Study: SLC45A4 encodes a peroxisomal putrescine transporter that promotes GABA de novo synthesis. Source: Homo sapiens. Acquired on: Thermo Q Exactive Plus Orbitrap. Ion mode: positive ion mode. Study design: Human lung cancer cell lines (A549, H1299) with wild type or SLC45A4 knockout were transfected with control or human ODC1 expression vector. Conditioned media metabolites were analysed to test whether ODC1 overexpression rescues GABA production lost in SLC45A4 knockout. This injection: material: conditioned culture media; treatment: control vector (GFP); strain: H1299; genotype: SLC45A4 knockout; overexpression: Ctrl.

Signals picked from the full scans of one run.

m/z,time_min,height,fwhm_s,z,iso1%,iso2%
727.438,6.22,2.0e5,8,-,-,-
437.236,6.22,2.0e5,4,-,-,-
141.072,6.22,1.9e5,12,-,-,-
674.944,6.22,1.9e5,9,-,-,-
106.046,6.22,1.7e5,4,-,-,-
246.952,6.22,1.5e5,3,-,-,-
932.443,6.22,1.5e5,3,-,-,-
951.966,6.22,1.4e5,5,-,-,-
301.141,6.22,1.2e5,8,-,-,-
772.941,6.22,1.1e5,3,-,-,-
626.001,6.22,9.6e4,3,-,-,-
728.915,6.23,2.8e5,5,-,-,-
268.855,6.23,2.7e5,2,-,-,-
541.951,6.23,2.3e5,10,-,-,-
810.918,6.23,2.0e5,8,-,-,-
82.027,6.23,1.9e5,13,-,-,-
348.896,6.23,1.6e5,10,-,-,-
259.115,6.23,1.5e5,12,-,-,-
532.952,6.23,1.4e5,7,-,-,-
433.290,6.23,9.4e4,2,-,-,-
173.983,6.23,2.3e5,10,-,-,-
633.943,6.23,2.0e5,6,-,-,-
419.971,6.23,1.8e5,18,-,-,-
440.948,6.23,1.3e5,5,-,-,-
222.071,6.24,1.7e5,9,-,-,-
435.988,6.24,1.6e5,5,-,-,-
251.952,6.24,1.5e5,10,-,-,-
317.209,6.24,1.2e5,9,-,-,-
304.008,6.24,1.1e5,11,-,-,-
82.946,6.24,8.3e4,4,-,-,-
599.854,6.24,2.1e5,12,-,-,-
602.948,6.24,2.1e5,14,-,-,-
750.897,6.24,1.9e5,10,-,-,-
686.925,6.24,1.8e5,4,-,-,-
363.961,6.24,1.6e5,8,-,-,-
225.205,6.24,1.5e5,2,-,-,-
120.987,6.24,1.3e5,5,-,-,-
719.928,6.24,1.3e5,2,-,-,-
333.152,6.24,1.2e5,16,-,-,-
206.040,6.24,1.1e5,2,-,-,-
262.113,6.24,8.9e4,8,-,-,-
323.003,6.24,8.7e4,10,-,-,-
262.134,6.25,1.3e5,10,-,-,-
604.954,6.25,1.1e5,2,-,-,-
228.121,6.25,9.2e4,8,-,-,-
304.074,6.25,1.3e5,3,-,-,-
487.190,6.25,1.2e5,3,-,-,-
147.016,6.25,1.1e5,5,-,-,-
205.069,6.25,9.1e4,2,-,-,-
308.933,6.25,8.1e4,6,-,-,-
215.986,6.26,2.7e5,18,-,-,-
393.297,6.26,2.6e5,10,-,-,-
411.010,6.26,2.3e5,12,-,-,-
533.910,6.26,2.0e5,6,-,-,-
277.089,6.26,1.9e5,3,-,-,-
492.908,6.26,1.6e5,7,-,-,-
481.917,6.26,1.4e5,3,-,-,-
242.100,6.26,1.4e5,6,-,-,-
313.235,6.26,1.2e5,8,-,-,-
645.435,6.26,1.2e5,2,-,-,-
610.961,6.26,9.0e4,3,-,-,-
466.980,6.26,8.6e4,7,-,-,-
263.146,6.26,8.0e4,2,-,-,-
872.918,6.26,1.4e5,2,-,-,-
350.796,6.26,1.0e5,2,-,-,-
438.942,6.27,2.6e5,9,-,-,-
287.146,6.27,1.2e5,8,-,-,-
300.113,6.27,9.0e4,4,-,-,-
223.009,6.27,8.2e4,17,-,-,-
269.136,6.27,2.5e5,4,-,-,-
189.074,6.27,1.9e5,5,-,-,-
302.974,6.27,1.9e5,15,-,-,-
648.892,6.27,1.1e5,4,-,-,-
306.884,6.27,9.3e4,6,-,-,-
626.910,6.28,2.1e5,9,-,-,-
321.950,6.28,2.0e5,11,-,-,-
790.916,6.28,1.4e5,5,-,-,-
177.038,6.28,1.3e5,6,-,-,-
501.973,6.28,1.1e5,3,-,-,-
504.888,6.28,9.9e4,4,-,-,-
186.063,6.28,9.0e4,2,-,-,-
336.963,6.28,8.7e4,3,-,-,-
566.889,6.28,8.4e4,3,-,-,-
522.925,6.28,2.7e5,7,-,-,-
233.079,6.28,2.6e5,6,-,-,-
399.178,6.28,1.8e5,1,-,-,-
385.210,6.28,1.8e5,6,-,-,-
172.058,6.28,1.6e5,7,-,-,-
708.913,6.28,1.3e5,8,-,-,-
84.064,6.28,1.3e5,457,-,-,-
229.962,6.28,1.0e5,15,-,-,-
481.263,6.28,6.9e4,3,-,-,-
177.135,6.29,2.5e5,4,-,-,-
130.958,6.29,2.3e5,17,-,-,-
104.009,6.29,1.1e5,17,-,-,-
245.136,6.29,1.1e5,9,-,-,-
162.951,6.29,8.2e4,4,-,-,-
199.094,6.29,6.6e4,5,-,-,-
462.904,6.29,2.3e5,8,-,-,-
233.100,6.29,2.0e5,9,-,-,-
544.906,6.29,2.0e5,6,-,-,-
252.929,6.29,1.6e5,9,-,-,-
546.886,6.29,1.4e5,8,-,-,-
281.957,6.29,1.1e5,8,-,-,-
519.969,6.29,9.2e4,4,-,-,-
169.980,6.29,7.7e4,6,-,-,-
263.997,6.29,5.2e4,3,-,-,-
147.998,6.30,2.1e5,13,-,-,-
338.108,6.30,1.9e5,16,-,-,-
422.885,6.30,1.7e5,7,-,-,-
212.936,6.30,1.6e5,9,-,-,-
628.888,6.30,1.4e5,6,-,-,-
197.090,6.30,1.4e5,5,-,-,-
484.886,6.30,9.6e4,5,-,-,-
360.924,6.30,8.0e4,6,-,-,-
295.934,6.30,7.3e4,5,-,-,-
273.095,6.30,6.0e4,10,-,-,-
459.948,6.30,5.9e4,1,-,-,-
237.968,6.30,1.1e5,12,-,-,-
263.985,6.30,9.1e4,7,-,-,-
243.121,6.30,8.3e4,8,-,-,-
710.891,6.30,7.3e4,3,-,-,-
171.063,6.31,2.6e5,4,-,-,-
400.903,6.31,1.9e5,8,-,-,-
157.084,6.31,1.1e5,9,-,-,-
211.960,6.31,8.9e4,5,-,-,-
617.887,6.31,8.2e4,10,-,-,-
269.209,6.31,8.2e4,4,-,-,-
242.962,6.31,8.1e4,3,-,-,-
424.865,6.31,8.1e4,6,-,-,-
632.927,6.31,7.2e4,4,-,-,-
355.282,6.31,6.1e4,2,-,-,-
361.234,6.31,5.4e4,2,-,-,-
239.089,6.31,2.4e5,16,-,-,-
356.913,6.31,1.5e5,7,-,-,-
630.868,6.31,9.8e4,5,-,-,-
445.964,6.31,5.9e4,3,-,-,-
632.847,6.32,8.1e4,6,-,-,-
248.170,6.32,7.3e4,16,-,-,-
240.981,6.32,7.2e4,7,-,-,-
215.978,6.32,1.6e5,17,-,-,-
303.142,6.32,6.9e4,9,-,-,-
216.129,6.33,1.1e5,7,-,-,-
213.110,6.33,7.8e4,8,-,-,-
299.968,6.33,4.9e4,5,-,-,-
155.964,6.33,2.0e5,19,-,-,-
358.919,6.33,1.9e5,9,-,-,-
209.261,6.33,1.8e5,16,-,-,-
402.883,6.33,1.7e5,6,-,-,-
548.865,6.33,1.2e5,6,-,-,-
285.142,6.33,1.1e5,13,-,-,-
486.865,6.33,1.1e5,6,-,-,-
289.162,6.33,8.0e4,16,-,-,-
202.944,6.33,6.2e4,6,-,-,-
608.886,6.33,5.9e4,4,-,-,-
175.009,6.33,5.2e4,3,-,-,-
295.956,6.33,4.5e4,7,-,-,-
104.108,6.34,1.9e5,35,-,-,-
206.028,6.34,1.7e5,21,-,-,-
274.936,6.34,1.7e5,11,-,-,-
207.237,6.34,5.5e4,18,-,-,-
716.829,6.34,5.4e4,2,-,-,-
524.904,6.34,1.9e5,9,-,-,-
526.884,6.34,1.6e5,7,-,-,-
340.882,6.34,1.5e5,9,-,-,-
464.883,6.34,1.0e5,8,-,-,-
120.987,6.34,6.0e4,3,-,-,-
380.875,6.34,5.8e4,3,-,-,-
279.939,6.34,5.3e4,11,-,-,-
570.848,6.35,7.8e4,6,-,-,-
129.139,6.36,1.6e5,27,-,-,-
144.928,6.36,1.5e5,19,-,-,-
286.943,6.37,6.8e4,16,-,-,-
187.094,6.37,4.5e4,4,-,-,-
150.179,6.37,1.4e5,22,-,-,-
253.924,6.37,5.5e4,11,-,-,-
615.888,6.37,4.8e4,3,-,-,-
319.137,6.38,1.2e5,11,-,-,-
151.197,6.38,1.2e5,26,-,-,-
597.913,6.38,8.1e4,9,-,-,-
323.929,6.38,7.3e4,13,-,-,-
345.911,6.38,5.4e4,9,-,-,-
268.871,6.39,4.6e4,5,-,-,-
181.170,6.40,1.3e5,29,-,-,-
239.947,6.40,8.7e4,14,-,-,-
553.913,6.40,5.6e4,11,-,-,-
363.163,6.40,5.3e4,7,-,-,-
568.922,6.40,5.3e4,3,-,-,-
574.912,6.40,1.8e5,6,1,26,30
614.939,6.40,1.3e5,6,-,-,-
550.911,6.40,1.2e5,4,1,38,-
610.932,6.40,9.0e4,6,-,-,-
290.853,6.40,7.8e4,12,-,-,-
533.884,6.40,7.4e4,6,-,-,-
567.940,6.40,6.6e4,6,-,-,-
589.942,6.40,6.1e4,6,-,-,-
579.908,6.40,5.1e4,8,-,-,-
595.934,6.41,4.5e4,5,-,-,-
104.959,6.42,8.6e4,4,-,-,-
224.882,6.43,1.4e5,16,-,-,-
155.082,6.48,5.5e4,45,-,-,-
112.113,6.49,9.5e4,41,-,-,-
160.181,6.49,6.5e4,25,-,-,-
275.110,6.50,1.7e5,20,-,-,-
263.997,6.50,4.7e4,15,-,-,-
573.912,6.54,5.2e4,2,-,-,-
579.909,6.54,4.8e4,2,-,-,-
216.028,6.56,5.8e4,29,-,-,-
177.143,6.59,5.1e4,15,-,-,-
419.276,6.60,2.0e5,18,-,-,-
284.814,6.60,4.6e4,16,-,-,-
401.207,6.62,1.1e5,20,-,-,-
114.055,6.62,4.9e4,14,-,-,-
213.153,6.62,4.4e4,20,-,-,-
100.051,6.63,7.0e4,35,-,-,-
420.280,6.63,5.0e4,11,-,-,-
134.118,6.63,5.0e4,34,-,-,-
144.102,6.63,1.1e5,54,-,-,-
204.994,6.63,1.0e5,39,-,-,-
135.048,6.65,8.5e4,8,-,-,-
163.907,6.65,5.5e4,63,-,-,-
96.056,6.65,5.3e4,67,-,-,-
203.996,6.66,4.8e4,33,-,-,-
201.026,6.66,4.8e4,35,-,-,-
415.278,6.66,4.6e4,12,-,-,-
203.934,6.67,1.5e5,67,-,-,-
335.182,6.67,4.5e4,20,-,-,-
111.017,6.70,4.7e4,24,-,-,-
121.072,6.71,5.3e4,8,-,-,-
141.984,6.72,1.1e5,43,-,-,-
550.913,6.72,8.6e4,9,-,-,-
178.994,6.72,5.2e4,38,-,-,-
591.938,6.73,2.3e5,6,1,34,-
574.912,6.73,1.2e5,6,-,-,-
610.932,6.73,8.7e4,4,-,-,-
533.884,6.73,5.0e4,5,-,-,-
567.941,6.73,6.5e4,11,-,-,-
101.071,6.74,1.8e5,31,-,-,-
127.123,6.74,6.6e4,48,-,-,-
230.248,6.74,4.8e4,29,-,-,-
111.067,6.74,7.3e4,37,-,-,-
247.885,6.74,6.5e4,45,-,-,-
231.084,6.78,2.2e5,42,-,-,-
279.920,6.78,5.0e4,24,-,-,-
595.934,6.78,6.1e4,11,-,-,-
512.896,6.78,5.3e4,9,-,-,-
166.055,6.78,4.5e4,7,-,-,-
159.970,6.79,9.1e4,43,-,-,-
291.972,6.79,4.7e4,26,-,-,-
589.963,6.79,4.5e4,6,-,-,-
317.209,6.81,5.4e4,29,-,-,-
557.916,6.81,4.5e4,4,-,-,-
157.975,6.82,2.4e5,43,-,-,-
183.062,6.82,4.5e4,34,-,-,-
438.380,6.82,4.4e4,31,-,-,-
225.072,6.83,1.4e5,40,-,-,-
146.093,6.83,8.9e4,21,-,-,-
366.140,6.83,9.9e4,37,-,-,-
241.148,6.83,4.7e4,14,-,-,-
174.113,6.83,4.7e4,50,-,-,-
201.997,6.84,6.7e4,42,-,-,-
184.046,6.84,9.5e4,37,-,-,-
242.053,6.85,6.2e4,39,-,-,-
157.170,6.85,8.9e4,52,-,-,-
267.144,6.85,4.7e4,3,-,-,-
167.049,6.87,1.1e5,40,-,-,-
262.113,6.87,5.9e4,43,-,-,-
266.174,6.87,4.5e4,7,-,-,-
106.087,6.87,2.6e5,26,-,-,-
202.001,6.87,1.4e5,43,-,-,-
98.072,6.87,7.6e4,64,-,-,-
161.165,6.87,6.1e4,49,-,-,-
380.255,6.87,5.9e4,121,-,-,-
584.357,6.87,5.3e4,19,-,-,-
76.076,6.87,4.7e4,37,-,-,-
208.133,6.88,4.4e4,21,-,-,-
129.077,6.88,1.8e5,26,-,-,-
87.067,6.88,6.0e4,33,-,-,-
75.101,6.88,5.0e4,59,-,-,-
206.078,6.89,9.3e4,44,-,-,-
196.155,6.89,4.5e4,11,-,-,-
194.103,6.89,2.6e5,17,-,-,-
115.062,6.89,9.9e4,87,-,-,-
415.278,6.89,4.6e4,9,-,-,-
167.118,6.90,6.0e4,139,-,-,-
315.123,6.91,1.3e5,61,-,-,-
199.039,6.91,1.1e5,37,-,-,-
166.052,6.91,8.2e4,38,-,-,-
278.132,6.91,4.8e4,12,-,-,-
117.030,6.91,4.7e4,67,-,-,-
139.988,6.91,2.8e5,44,-,-,-
576.911,6.91,1.6e5,7,-,-,-
619.883,6.91,1.3e5,6,-,-,-
586.964,6.91,9.1e4,5,-,-,-
557.915,6.91,8.4e4,7,-,-,-
218.034,6.91,7.0e4,25,-,-,-
385.210,6.91,5.4e4,32,-,-,-
535.884,6.92,2.4e5,6,1,17,-
597.914,6.92,2.1e5,6,1,24,-
573.912,6.92,2.1e5,7,-,-,-
240.028,6.92,1.6e5,31,-,-,-
100.087,6.92,1.2e5,44,-,-,-
550.914,6.92,1.1e5,8,-,-,-
567.942,6.92,9.9e4,6,-,-,-
164.030,6.92,9.7e4,21,-,-,-
495.869,6.92,7.7e4,8,-,-,-
556.885,6.92,7.5e4,6,-,-,-
176.092,6.92,6.7e4,16,-,-,-
242.023,6.92,6.2e4,34,-,-,-
478.860,6.92,5.9e4,5,-,-,-
260.044,6.92,5.3e4,34,-,-,-
540.890,6.92,5.1e4,5,-,-,-
126.067,6.92,5.1e4,52,-,-,-
158.013,6.92,5.0e4,36,-,-,-
183.010,6.92,4.9e4,34,-,-,-
182.139,6.92,4.8e4,59,-,-,-
326.218,6.92,4.4e4,9,-,-,-
595.935,6.92,1.3e5,6,-,-,-
512.896,6.92,1.1e5,6,-,-,-
182.103,6.92,1.1e5,12,-,-,-
185.022,6.92,9.1e4,41,-,-,-
194.154,6.92,6.4e4,129,-,-,-
612.944,6.92,5.9e4,7,-,-,-
533.885,6.92,5.3e4,2,-,-,-
392.265,6.92,4.7e4,10,-,-,-
668.823,6.92,4.6e4,4,-,-,-
182.032,6.93,2.3e5,42,-,-,-
399.178,6.93,6.4e4,29,-,-,-
256.024,6.93,6.0e4,17,-,-,-
179.118,6.93,4.9e4,112,-,-,-
125.082,6.93,4.8e4,11,-,-,-
556.909,6.93,2.4e5,6,-,-,-
284.186,6.95,6.0e4,112,-,-,-
187.058,6.95,2.6e5,15,-,-,-
74.061,6.95,1.3e5,26,-,-,-
256.014,6.95,1.2e5,18,-,-,-
302.197,6.95,5.2e4,22,-,-,-
529.922,6.95,4.7e4,3,-,-,-
296.171,6.95,4.5e4,3,-,-,-
121.069,6.96,7.1e4,18,-,-,-
168.077,6.96,5.6e4,14,-,-,-
88.040,6.97,4.8e4,28,-,-,-
225.196,6.97,4.6e4,42,-,-,-
393.265,6.97,4.5e4,7,-,-,-
119.086,6.97,4.7e4,16,-,-,-
393.298,6.98,1.0e5,35,-,-,-
406.280,6.98,9.7e4,25,-,-,-
141.066,6.98,6.3e4,57,-,-,-
245.113,6.98,5.9e4,10,-,-,-
160.097,6.98,5.5e4,44,-,-,-
165.076,6.98,5.2e4,8,-,-,-
250.995,6.99,6.5e4,29,-,-,-
139.087,6.99,4.5e4,61,-,-,-
227.992,6.99,1.4e5,9,-,-,-
210.019,6.99,5.3e4,6,-,-,-
89.055,7.00,5.0e4,33,-,-,-
139.050,7.00,2.2e5,54,-,-,-
591.938,7.00,2.0e5,5,1,29,-
574.912,7.00,1.3e5,8,-,-,-
610.932,7.00,7.9e4,9,-,-,-
229.987,7.00,5.7e4,7,-,-,-
181.134,7.00,4.5e4,44,-,-,-
128.071,7.01,4.6e4,23,-,-,-
178.023,7.03,5.8e4,58,-,-,-
101.060,7.03,4.9e4,94,-,-,-
138.030,7.03,4.5e4,31,-,-,-
301.213,7.04,4.5e4,24,-,-,-
209.129,7.05,4.6e4,34,-,-,-
197.090,7.06,8.5e4,42,-,-,-
205.033,7.10,5.7e4,53,-,-,-
574.912,7.12,5.2e4,2,-,-,-
130.061,7.13,1.2e5,42,-,-,-
393.265,7.14,4.4e4,5,-,-,-
182.978,7.15,2.5e5,152,-,-,-
76.040,7.15,8.9e4,14,-,-,-
111.017,7.15,4.8e4,30,-,-,-
113.035,7.16,4.8e4,37,-,-,-
347.095,7.17,1.6e5,8,-,-,-
369.077,7.17,6.9e4,8,-,-,-
158.068,7.17,5.0e4,48,-,-,-
234.170,7.17,1.2e5,47,-,-,-
247.034,7.17,8.7e4,26,-,-,-
284.134,7.19,4.4e4,11,-,-,-
591.939,7.21,5.6e4,2,-,-,-
233.005,7.22,5.0e4,30,-,-,-
296.101,7.24,5.6e4,98,-,-,-
249.050,7.25,1.4e5,29,-,-,-
230.989,7.26,1.2e5,32,-,-,-
180.049,7.28,6.1e4,41,-,-,-
269.016,7.28,1.5e5,30,-,-,-
264.061,7.28,8.3e4,29,-,-,-
208.935,7.28,5.3e4,26,-,-,-
254.005,7.29,1.8e5,29,-,-,-
225.052,7.29,1.5e5,122,-,-,-
360.151,7.29,1.3e5,9,-,-,-
232.023,7.29,6.1e4,28,-,-,-
203.092,7.29,4.5e4,33,-,-,-
365.106,7.29,2.8e5,10,1,15,-
227.068,7.29,1.4e5,116,-,-,-
226.034,7.34,5.4e4,30,-,-,-
